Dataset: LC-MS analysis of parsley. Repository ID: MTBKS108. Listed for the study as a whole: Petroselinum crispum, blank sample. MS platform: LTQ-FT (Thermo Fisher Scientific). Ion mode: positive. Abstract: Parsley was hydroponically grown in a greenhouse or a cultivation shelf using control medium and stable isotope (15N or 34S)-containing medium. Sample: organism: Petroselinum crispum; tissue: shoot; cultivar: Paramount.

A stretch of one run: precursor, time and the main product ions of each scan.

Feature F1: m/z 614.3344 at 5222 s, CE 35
469.158; 9
478.109; 37
478.829; 100
483.133; 12
539.140; 9
567.474; 16
568.227; 15
573.172; 8
595.411; 30
596.379; 49

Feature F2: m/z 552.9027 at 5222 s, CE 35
203.060; 4
270.976; 3
450.309; 8
484.110; 22
484.809; 16
518.306; 100
519.183; 17

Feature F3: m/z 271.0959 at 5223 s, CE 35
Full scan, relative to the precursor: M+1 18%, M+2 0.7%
203.010; 46
203.993; 100

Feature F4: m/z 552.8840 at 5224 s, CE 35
202.967; 7
271.043; 5
383.186; 5
417.202; 6
450.021; 5
450.737; 5
484.105; 36
484.807; 24
518.087; 100
518.808; 78

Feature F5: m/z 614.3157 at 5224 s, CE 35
478.032; 46
479.307; 92
545.698; 40
556.415; 28
570.720; 41
577.481; 22
578.567; 28
581.598; 29
595.493; 96
596.393; 100

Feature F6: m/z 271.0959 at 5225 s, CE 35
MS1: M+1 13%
203.016; 50
204.075; 100

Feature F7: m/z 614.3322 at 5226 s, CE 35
203.147; 18
343.203; 19
412.350; 18
478.410; 100
479.146; 65
539.483; 18
546.264; 21
577.488; 17
595.454; 75
596.393; 40

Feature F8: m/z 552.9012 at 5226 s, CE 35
203.015; 5
271.092; 4
417.168; 4
450.808; 4
484.065; 17
484.739; 19
518.324; 100
519.201; 12

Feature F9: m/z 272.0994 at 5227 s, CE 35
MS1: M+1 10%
203.052; 49
204.017; 100

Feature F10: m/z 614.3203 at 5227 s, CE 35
453.275; 19
470.142; 21
478.403; 100
479.336; 35
526.091; 14
577.171; 14
579.542; 16
594.619; 13
595.352; 55
596.409; 70

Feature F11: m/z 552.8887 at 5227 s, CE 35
203.073; 3
271.117; 4
383.221; 4
417.098; 4
450.261; 6
484.346; 35
485.188; 3
518.306; 100
519.227; 14

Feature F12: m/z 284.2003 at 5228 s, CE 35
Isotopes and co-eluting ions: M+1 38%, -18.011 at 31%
130.023; 22
156.072; 33
157.068; 100
158.061; 10
168.043; 6
186.055; 7
199.179; 6
200.204; 9
256.214; 31
266.270; 7

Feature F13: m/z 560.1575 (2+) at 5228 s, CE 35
203.067; 5
323.135; 9
357.010; 8
391.030; 16
399.726; 5
424.979; 21
458.103; 5
492.103; 27
526.084; 100
781.093; 9

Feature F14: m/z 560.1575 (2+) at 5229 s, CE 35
323.170; 11
357.118; 12
391.163; 19
425.173; 27
434.105; 6
458.250; 7
492.206; 32
526.051; 100
526.688; 40
781.166; 9

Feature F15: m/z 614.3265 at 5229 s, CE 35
343.071; 13
478.455; 68
479.328; 31
538.668; 14
553.475; 12
567.465; 25
581.317; 13
582.525; 13
595.565; 100
596.656; 65

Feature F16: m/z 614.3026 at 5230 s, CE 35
343.871; 16
355.347; 19
366.155; 13
393.375; 12
478.488; 92
479.312; 25
567.926; 30
570.080; 17
595.582; 100
596.539; 44

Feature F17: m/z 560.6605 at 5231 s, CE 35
203.078; 4
323.186; 8
357.172; 10
391.150; 17
425.143; 20
433.749; 5
458.216; 4
492.169; 30
526.216; 100

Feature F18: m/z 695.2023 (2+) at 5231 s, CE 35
519.501; 9
523.433; 3
560.135; 100
597.311; 4
635.669; 4
660.764; 6
663.232; 3
664.451; 24
677.550; 15
678.554; 4

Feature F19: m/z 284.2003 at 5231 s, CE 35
130.079; 24
156.089; 40
157.056; 100
158.102; 8
186.105; 7
199.096; 7
200.153; 14
254.239; 6
256.223; 35
266.170; 10

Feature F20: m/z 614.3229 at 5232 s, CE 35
444.863; 28
478.895; 100
483.520; 20
539.241; 19
567.545; 23
568.366; 23
583.277; 18
595.527; 85
596.381; 49
604.547; 20

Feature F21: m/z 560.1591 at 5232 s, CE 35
203.110; 4
323.154; 9
356.960; 9
391.003; 16
425.091; 17
458.058; 4
491.991; 22
526.116; 100
541.415; 4
542.330; 3

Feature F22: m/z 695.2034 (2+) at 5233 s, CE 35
519.520; 25
560.018; 30
596.599; 10
607.336; 11
635.429; 9
637.616; 11
662.831; 24
663.502; 100
676.378; 31
677.322; 32

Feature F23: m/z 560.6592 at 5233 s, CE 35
323.056; 7
357.122; 12
390.980; 13
399.928; 5
425.224; 22
433.767; 5
458.198; 5
491.762; 4
492.430; 21
526.222; 100

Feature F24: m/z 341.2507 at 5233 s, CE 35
121.092; 5
135.015; 5
247.245; 5
299.272; 3
305.311; 5
323.219; 100

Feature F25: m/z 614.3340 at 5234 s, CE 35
343.938; 23
393.276; 21
444.467; 17
469.754; 18
479.307; 35
513.754; 23
553.372; 17
595.531; 100
596.606; 80
597.536; 22

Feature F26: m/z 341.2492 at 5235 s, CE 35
121.030; 4
135.084; 5
247.246; 6
299.318; 4
305.244; 4
323.251; 100

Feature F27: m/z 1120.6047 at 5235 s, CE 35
821.526; 57
928.582; 66
934.021; 100
986.885; 48
1019.635; 37
1024.256; 35
1046.776; 62
1059.833; 41
1102.002; 45
1102.698; 67

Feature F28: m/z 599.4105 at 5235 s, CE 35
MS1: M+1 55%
203.179; 11
221.164; 37
365.276; 10
391.346; 18
441.426; 11
464.320; 15
507.512; 100
525.647; 11
580.661; 17
581.463; 94

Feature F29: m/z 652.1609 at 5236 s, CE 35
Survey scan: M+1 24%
271.069; 100
272.061; 16
433.110; 4
475.193; 4
519.135; 60
520.188; 17
565.107; 6
633.468; 6

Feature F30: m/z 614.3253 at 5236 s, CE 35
375.321; 24
385.129; 24
423.322; 22
477.493; 23
478.550; 69
540.794; 27
554.464; 23
579.440; 22
595.431; 100
596.417; 90
